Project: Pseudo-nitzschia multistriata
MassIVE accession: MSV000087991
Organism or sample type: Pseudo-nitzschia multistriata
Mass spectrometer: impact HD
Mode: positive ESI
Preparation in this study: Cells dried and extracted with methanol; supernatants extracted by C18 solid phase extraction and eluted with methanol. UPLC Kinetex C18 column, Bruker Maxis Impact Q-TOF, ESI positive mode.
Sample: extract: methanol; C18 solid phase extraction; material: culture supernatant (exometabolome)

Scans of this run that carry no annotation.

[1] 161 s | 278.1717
84.035:6 91.011:47 92.014:5 103.013:5 105.029:59 106.032:6 115.015:14 117.031:66 118.034:6 129.033:26 130.037:3 141.035:10 142.042:4 153.037:4 155.053:44 156.057:7 165.041:8 178.049:26 179.057:36 180.060:6 190.050:5 191.058:100 192.064:27 193.074:15 203.060:30 204.067:35 205.075:58 206.078:9 207.092:6 217.077:9 218.085:70 219.088:13 231.094:5 233.110:82 234.113:14 278.172:40

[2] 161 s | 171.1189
71.997:71 79.009:8 81.024:7 83.040:6 89.027:14 91.010:11 104.010:37 105.005:9 105.027:5 109.061:5 111.003:9 115.017:9 116.021:9 123.040:6 128.013:35 129.033:15 130.033:6 139.006:5 143.051:14 144.021:7 145.045:6 153.038:5 155.028:100 156.033:7

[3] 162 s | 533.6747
106.024:33 113.998:15 123.041:5 128.016:5 134.025:4 146.026:4 147.059:3 151.053:5 160.011:100 161.014:7 162.007:7 173.042:7 174.029:15 175.056:5 176.026:4 191.056:12 201.040:15 208.082:3 213.041:7 255.092:5 257.107:5 259.052:15 261.086:4 265.079:4 278.171:12 279.097:8 287.065:4 306.110:4 307.095:10 324.122:21 325.126:5 333.076:34 334.080:8 381.147:9 514.209:7 531.192:4

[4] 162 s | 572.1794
106.025:88 113.998:18 128.016:53 132.008:28 134.025:16 146.028:10 147.058:11 160.011:100 173.042:23 174.029:94 175.057:14 177.037:11 191.057:14 201.040:37 213.042:18 217.040:11 241.039:11 259.051:50 264.094:14 265.078:78 266.081:15 278.172:10 287.068:12 292.091:20 293.077:22 307.096:9 310.104:57 311.107:11 333.077:77 334.081:16 350.105:25 368.114:10 437.157:9 482.180:10 483.167:14 528.189:18

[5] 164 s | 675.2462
106.024:34 113.999:12 122.042:9 128.016:8 160.011:100 161.062:8 173.041:9 174.028:20 201.041:15 255.093:15 257.108:48 259.051:12 265.078:8 278.172:58 279.100:10 279.175:18 304.093:17 310.104:9 311.091:11 321.072:14 323.093:23 324.119:10 325.108:15 333.076:38 334.082:12 339.084:84 340.088:16 357.096:10 369.101:9 373.129:9 378.072:8 389.124:95 390.125:11 391.199:8 498.192:33 499.195:10

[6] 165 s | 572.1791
106.024:72 113.998:15 128.016:37 132.008:26 134.025:11 146.027:10 147.057:10 160.011:100 173.042:19 174.029:78 175.057:13 177.038:9 201.040:31 213.041:19 217.040:10 241.039:9 259.052:43 264.094:13 265.078:73 266.082:13 278.172:24 287.068:11 292.091:20 293.076:20 304.094:9 307.096:9 310.103:44 311.106:9 333.077:64 334.081:15 350.104:20 368.113:8 437.156:9 482.181:12 483.166:10 528.188:14

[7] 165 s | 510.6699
101.995:2 106.024:17 113.998:18 130.980:2 146.026:2 147.058:4 148.009:4 160.011:100 161.014:7 161.040:4 162.008:4 173.041:4 175.057:5 179.986:2 191.055:2 192.087:2 201.040:7 204.055:2 213.042:3 217.040:4 255.092:13 256.098:4 259.052:9 278.172:4 287.067:2 299.087:3 304.093:2 320.092:15 321.094:3 333.077:16 334.081:4 337.120:3 453.152:4

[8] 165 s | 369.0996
91.011:9 106.025:18 107.008:25 113.998:40 119.047:9 121.027:10 121.063:9 123.043:26 128.016:84 131.049:9 133.028:17 133.051:11 133.065:11 135.046:19 137.062:12 139.040:9 145.067:11 146.029:9 147.048:21 151.046:9 153.057:9 157.068:10 159.049:10 159.086:10 160.011:100 161.065:23 171.086:10 173.042:14 173.065:10 174.028:51 175.082:12 187.082:13 189.099:10 193.069:36 253.124:11 279.098:19

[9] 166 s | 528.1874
106.025:81 113.998:24 128.016:15 132.009:29 134.025:19 154.090:10 160.011:85 161.015:9 162.008:9 172.104:12 173.042:13 174.029:15 189.042:99 190.045:9 201.040:12 202.043:9 233.110:14 259.053:14 261.085:9 265.078:29 277.082:11 278.172:100 279.175:17 289.082:10 293.076:9 305.079:63 306.082:14 310.102:17 330.076:11 333.076:21 348.089:43 358.073:23 463.137:11 481.149:18 508.163:8 526.172:28

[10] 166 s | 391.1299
106.025:8 107.045:2 109.060:2 116.011:6 119.047:3 132.008:3 143.026:54 144.028:5 145.067:2 147.083:2 148.042:5 159.086:3 161.064:2 171.026:14 173.040:2 173.065:2 175.082:2 189.039:53 190.042:7 193.072:2 199.024:14 216.055:2 217.037:83 218.039:11 219.037:3 257.054:4 304.092:66 305.095:15 361.186:7 373.236:2 389.194:2 389.242:100

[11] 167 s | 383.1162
86.982:4 104.993:6 106.025:4 107.009:7 107.044:3 113.998:37 114.982:3 116.032:3 123.042:6 124.998:20 126.000:5 133.066:4 135.044:4 137.000:13 139.041:3 141.998:4 151.044:3 159.050:3 160.011:100 161.015:9 161.064:5 162.009:4 164.040:4 164.999:4 172.013:5 173.041:5 183.012:15 184.017:3 187.084:3 211.028:10 213.044:7 229.042:25 236.016:6 257.039:11 333.077:5 351.088:5

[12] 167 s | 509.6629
106.024:14 113.998:18 132.030:3 147.056:2 158.049:2 160.011:100 161.014:9 161.040:3 161.062:2 162.008:6 173.041:5 175.058:3 175.079:7 176.081:2 191.054:2 201.040:8 204.054:3 213.041:2 217.039:5 233.111:2 255.094:5 259.053:8 277.081:2 278.172:13 279.176:4 287.069:2 294.128:3 304.092:5 305.095:6 320.092:15 321.097:3 333.077:12 337.120:3 436.125:2 453.153:4 507.205:4

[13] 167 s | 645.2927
106.024:6 113.998:3 151.043:2 160.011:21 161.065:3 165.060:2 173.044:2 174.028:3 191.058:2 233.110:9 255.094:2 257.106:3 275.124:2 278.173:73 279.175:16 280.179:2 304.093:7 305.095:3 313.103:22 314.106:3 333.078:7 334.088:2 341.101:8 342.104:3 349.120:3 373.129:100 374.131:23 375.136:3 391.204:2 645.295:2

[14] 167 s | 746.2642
106.024:100 107.028:8 113.998:8 148.043:16 158.086:9 160.012:65 161.013:4 163.056:10 173.042:7 174.028:5 176.041:12 191.054:8 193.070:40 194.073:6 201.040:15 213.042:4 217.038:6 250.097:5 259.052:19 260.055:4 265.078:16 278.171:16 287.068:6 293.076:6 304.092:14 310.103:39 311.105:9 333.077:85 334.079:17 335.076:6 349.117:5 350.102:4 395.125:9 500.190:9 554.168:13 687.230:5

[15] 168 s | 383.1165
86.982:5 104.994:4 105.030:3 106.024:5 107.009:6 113.998:34 115.001:4 121.063:4 123.043:5 124.997:20 136.999:17 141.997:4 145.068:3 159.085:3 160.011:100 161.014:10 161.064:4 162.008:5 164.039:4 164.999:5 172.013:5 173.041:5 182.021:23 183.012:12 184.016:4 187.025:4 194.023:5 211.029:11 213.044:8 229.042:21 236.015:6 240.033:3 250.091:14 257.039:10 333.076:4 351.090:5

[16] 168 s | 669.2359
104.030:10 106.025:11 113.997:6 122.043:23 160.011:60 161.014:4 161.061:50 162.064:6 173.042:7 174.030:8 179.074:4 189.041:6 191.057:5 201.040:17 213.042:4 216.053:8 217.037:21 221.130:4 241.039:5 255.094:5 259.052:27 277.100:4 287.068:9 303.063:4 304.092:100 305.094:20 306.102:4 324.124:7 332.089:6 333.077:65 334.080:14 349.117:5 474.173:12 492.184:57 493.186:21 510.193:5

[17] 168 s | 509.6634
106.025:15 113.998:17 116.032:2 132.030:3 147.057:2 158.049:4 160.011:100 161.015:7 161.040:3 161.062:2 162.008:4 173.041:4 175.079:13 176.082:5 191.054:2 201.040:7 213.042:2 217.038:7 255.093:5 259.052:6 294.127:4 304.092:10 305.096:13 306.101:3 320.092:13 321.094:2 333.076:14 334.081:3 453.153:2 507.204:5

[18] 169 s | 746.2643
106.024:100 107.028:8 113.998:9 132.008:5 148.042:13 160.012:79 161.014:6 163.054:8 173.041:9 176.041:13 177.042:6 191.055:10 193.070:42 194.074:6 201.041:18 217.037:8 259.051:19 265.079:15 287.069:7 293.077:6 304.093:25 305.094:8 310.103:34 311.108:6 332.088:7 333.077:88 334.080:18 335.076:6 349.117:6 350.100:5 383.116:7 391.201:15 395.125:11 500.189:7 528.183:6 554.172:11

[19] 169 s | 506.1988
106.025:14 113.998:17 116.032:8 128.033:3 132.030:24 133.036:2 143.026:11 144.031:3 146.047:6 157.067:2 158.050:23 160.011:55 161.015:4 161.039:4 171.026:3 173.041:3 173.063:3 175.079:59 176.082:6 189.039:14 199.024:9 201.041:5 204.055:3 217.037:53 218.040:6 259.052:4 263.112:2 304.093:100 305.096:23 306.101:3 320.092:11 332.090:3 333.078:6 488.189:2 503.261:3 506.200:13

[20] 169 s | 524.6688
106.024:27 113.998:17 128.017:2 146.028:3 160.011:100 161.015:6 162.008:5 163.055:5 173.042:7 174.029:11 189.042:4 191.055:8 193.070:3 200.010:3 201.040:12 208.083:7 213.042:4 217.039:9 241.040:3 248.082:2 259.052:17 260.056:3 279.095:2 287.068:5 304.092:14 305.096:4 306.109:3 307.094:2 324.123:3 333.077:43 334.081:9 335.075:3 336.119:3 350.104:3 381.147:4 438.173:2

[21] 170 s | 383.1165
86.982:4 107.009:4 113.998:31 114.983:2 116.031:3 123.044:2 124.997:18 126.001:3 127.012:3 136.999:15 141.998:2 160.011:100 161.015:8 162.007:4 164.040:4 164.999:5 172.013:4 173.041:2 182.021:17 183.012:14 184.018:3 187.026:3 194.022:5 211.029:11 213.044:6 229.042:23 230.045:2 236.016:5 240.034:2 250.092:13 257.039:13 333.076:4 351.090:6

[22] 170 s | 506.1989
106.025:9 113.998:14 116.032:6 132.030:23 133.036:2 143.026:8 144.032:2 146.048:5 148.042:2 158.049:20 159.054:2 160.011:46 161.015:2 161.039:4 171.025:2 173.042:3 173.062:2 175.079:59 176.082:5 189.039:12 199.024:7 201.041:3 204.054:2 217.037:43 218.041:6 259.052:3 304.092:100 305.095:23 306.099:2 320.092:10 332.089:4 333.078:4 337.120:2 488.188:3 506.201:17

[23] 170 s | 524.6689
106.024:27 107.028:3 113.998:20 128.016:5 146.027:3 160.011:100 161.015:8 162.009:5 163.056:4 173.042:7 174.029:18 189.041:4 191.056:9 193.069:3 200.012:3 201.041:13 208.083:7 213.041:5 217.038:13 241.038:4 248.082:4 251.097:2 259.052:17 260.055:3 279.096:3 287.068:4 304.092:25 305.093:8 324.120:3 333.077:47 334.081:10 335.077:3 336.121:3 350.103:3 381.145:4 522.178:3

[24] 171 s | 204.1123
79.010:3 84.035:3 91.010:100 92.015:7 95.008:5 98.016:3 103.013:5 105.029:36 107.044:3 115.015:7 116.023:6 117.031:38 119.045:4 120.051:3 128.025:9 129.032:16 130.041:9 133.038:4 133.068:3 141.036:6 142.042:4 143.050:16 144.052:5 145.031:8 145.067:45 146.072:6 147.043:3 147.086:4 154.045:4 155.027:7 157.069:4 158.069:4 159.085:4 169.070:4 189.057:3 204.113:5

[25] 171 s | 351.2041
106.025:12 107.045:9 109.061:20 116.011:20 117.014:3 119.047:4 121.064:4 123.042:4 133.066:6 135.045:13 137.061:5 143.026:100 144.029:12 151.043:4 153.059:3 160.011:6 161.065:5 171.026:26 172.030:5 173.041:6 177.062:3 177.098:4 189.038:65 190.041:9 198.040:4 199.024:15 199.059:5 216.053:4 217.037:68 217.135:7 218.041:10 233.168:32 234.170:6 304.093:92 305.095:24 349.188:5

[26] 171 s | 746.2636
106.025:85 113.998:10 148.042:13 160.011:100 161.015:9 163.055:7 173.042:8 175.057:6 176.042:12 193.070:41 201.040:13 213.042:6 217.039:10 259.052:19 265.079:14 287.066:6 293.077:7 304.092:42 305.096:6 310.104:32 311.106:6 332.091:9 333.077:78 334.079:18 335.076:6 349.119:15 350.106:8 351.088:6 383.117:12 391.131:6 391.201:7 393.214:7 395.125:7 500.189:8 554.172:11 687.224:7

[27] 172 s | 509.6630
106.024:11 113.998:20 160.011:100 161.014:8 161.040:5 162.008:4 173.042:4 175.079:5 201.041:4 204.056:4 217.039:5 259.053:5 277.080:3 304.093:6 305.095:6 320.092:18 321.095:4 333.077:10 334.079:2 337.119:3 436.125:2 453.155:4 507.206:3

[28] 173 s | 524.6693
106.024:25 113.998:16 128.016:4 146.026:3 160.011:100 161.014:8 162.009:4 163.056:4 173.042:6 174.029:15 189.040:3 191.056:11 200.012:2 201.040:13 208.083:7 213.041:5 217.038:14 241.038:3 248.082:3 259.052:15 260.055:3 279.096:2 287.068:4 289.083:2 304.092:32 305.095:9 306.107:2 324.120:2 331.107:3 333.077:44 334.081:10 335.076:3 336.121:2 350.104:2 381.146:3 438.172:2

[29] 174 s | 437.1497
86.982:3 106.025:32 113.998:23 123.042:3 131.034:4 132.045:3 146.026:5 147.058:8 157.044:6 158.028:3 160.011:100 161.013:7 163.056:4 173.042:11 175.057:19 187.058:8 191.054:8 192.086:3 201.040:17 208.082:3 213.040:7 215.058:11 217.040:4 241.040:5 242.071:3 259.052:19 260.056:4 263.098:4 287.068:5 320.125:4 333.077:29 334.080:5 347.136:3 348.123:4 364.163:3 435.230:10

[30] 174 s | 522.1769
106.024:33 107.027:2 113.998:26 118.027:2 128.016:3 143.027:3 146.027:5 160.011:100 161.014:6 162.007:3 163.056:7 173.041:12 174.029:11 189.040:6 191.055:9 199.024:2 200.012:4 201.040:18 202.043:3 208.084:6 213.041:9 217.038:16 218.004:4 241.040:4 248.083:3 251.096:3 259.052:21 279.095:3 287.068:5 289.083:3 304.093:22 305.097:5 306.107:2 333.077:38 334.082:6 336.122:2

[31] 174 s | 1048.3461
106.024:33 155.039:7 160.012:32 191.056:8 208.083:16 217.038:10 296.122:7 324.121:15 333.078:84 334.082:17 350.103:21 381.146:22 398.172:19 407.129:17 410.174:7 438.171:21 483.166:16 522.174:9 540.188:30 541.192:9 543.232:31 544.233:12 553.216:13 557.212:9 571.229:100 572.233:39 573.232:7 597.213:9 699.230:12 730.268:55 731.272:29 732.278:10 889.308:52 890.314:24 891.312:11 1048.347:40

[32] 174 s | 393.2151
91.010:3 106.026:3 107.046:3 109.025:3 109.061:3 111.001:4 113.020:3 116.011:3 119.048:5 123.043:7 127.000:4 133.065:5 135.044:3 137.061:4 143.026:18 145.067:4 147.085:3 151.044:3 156.043:3 157.069:3 159.085:4 161.067:3 161.102:3 171.025:3 173.036:5 173.065:3 177.062:3 177.099:3 183.087:3 189.038:8 217.037:14 304.090:14 305.095:4 306.129:4 391.200:15 393.215:100

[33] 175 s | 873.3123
106.025:34 160.011:44 175.057:23 191.054:16 192.086:19 201.040:11 208.084:14 215.056:14 259.052:10 296.122:7 320.125:8 324.120:14 333.076:100 334.080:24 348.123:13 350.102:11 364.165:14 365.151:10 375.134:7 381.146:16 382.177:40 383.180:10 392.163:7 405.147:21 483.163:7 527.236:7 540.188:26 541.218:20 542.225:6 555.234:33 556.236:13 564.191:7 699.229:10 714.276:26 715.279:10 873.312:15

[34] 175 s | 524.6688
106.024:26 107.028:3 113.998:17 146.026:2 160.011:100 161.014:8 162.008:5 163.055:4 173.042:6 174.027:3 191.055:7 193.070:4 200.011:3 201.040:13 208.083:7 213.042:4 217.040:5 233.089:3 241.039:3 248.083:2 259.052:14 260.055:2 279.095:2 287.067:4 324.120:3 333.077:44 334.081:9 335.074:3 336.121:3 350.104:2 381.146:4 398.173:2 410.172:2 438.168:3

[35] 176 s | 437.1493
106.025:28 107.028:3 113.998:23 132.045:4 146.027:6 147.058:8 157.044:7 158.028:3 160.011:100 161.014:7 162.008:6 163.055:4 173.042:10 175.057:17 185.043:3 187.059:7 191.055:8 192.086:3 201.040:17 208.083:3 213.042:8 215.057:13 217.039:4 218.131:2 241.040:4 242.072:2 259.052:18 260.054:4 263.100:3 287.067:4 320.125:3 333.076:29 334.080:7 347.137:2 348.124:4 435.227:4

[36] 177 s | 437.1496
106.024:29 113.998:21 132.046:3 145.042:2 146.026:6 147.058:9 157.045:6 158.029:3 159.061:2 160.011:100 161.014:8 162.008:4 163.056:4 173.041:11 175.057:15 185.043:3 187.059:7 191.055:8 192.087:3 201.040:18 208.083:5 213.042:8 215.057:12 217.039:4 241.040:5 242.072:3 259.052:19 260.055:3 263.099:3 287.068:4 320.127:3 333.077:27 334.080:6 347.136:2 348.124:3 435.229:7

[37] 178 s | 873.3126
106.024:32 160.011:39 175.057:22 191.055:18 192.086:16 201.040:12 208.083:17 215.057:18 259.051:11 296.122:7 320.124:7 324.121:18 333.077:100 334.080:20 335.074:6 347.140:6 348.122:14 350.105:9 364.166:14 365.152:11 374.108:6 381.146:14 382.177:43 383.181:13 392.162:8 405.146:22 527.236:7 540.188:27 541.218:19 555.234:36 556.235:13 564.191:6 699.227:8 714.272:25 715.276:12 873.312:18

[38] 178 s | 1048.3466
106.024:27 155.038:7 160.011:26 201.041:6 208.082:15 217.040:12 248.083:6 324.122:11 333.077:70 334.084:12 350.105:11 381.144:19 398.173:15 407.128:9 438.169:19 483.164:11 486.207:6 526.205:6 540.189:31 541.194:8 543.232:30 544.236:11 553.215:13 566.173:8 571.228:100 572.233:38 573.238:7 597.212:8 699.229:15 730.268:62 731.271:30 732.272:8 889.309:45 890.311:23 891.307:10 1048.349:41

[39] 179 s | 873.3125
106.024:34 160.011:34 175.057:19 191.054:14 192.086:15 201.040:10 208.083:15 215.057:16 259.051:9 296.122:8 320.124:7 324.121:14 333.077:100 334.081:19 348.123:13 350.104:8 364.165:13 365.150:10 381.146:15 382.177:46 383.180:11 392.162:8 405.148:24 406.150:7 483.165:8 527.237:8 540.189:29 541.218:25 542.220:8 555.233:44 556.236:15 564.189:9 699.229:9 714.273:31 715.278:15 873.312:21

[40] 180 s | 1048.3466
106.024:23 160.011:22 191.055:7 208.083:19 217.040:12 248.082:6 324.120:13 333.077:70 334.082:13 350.106:14 381.145:21 398.173:20 407.128:11 410.175:6 438.170:22 439.175:7 483.167:11 486.209:6 540.188:36 541.192:11 543.232:36 544.236:13 553.216:15 566.175:7 571.228:100 572.233:39 573.233:9 597.213:7 699.229:15 730.269:65 731.272:26 732.271:10 889.308:54 890.309:26 891.310:13 1048.347:46
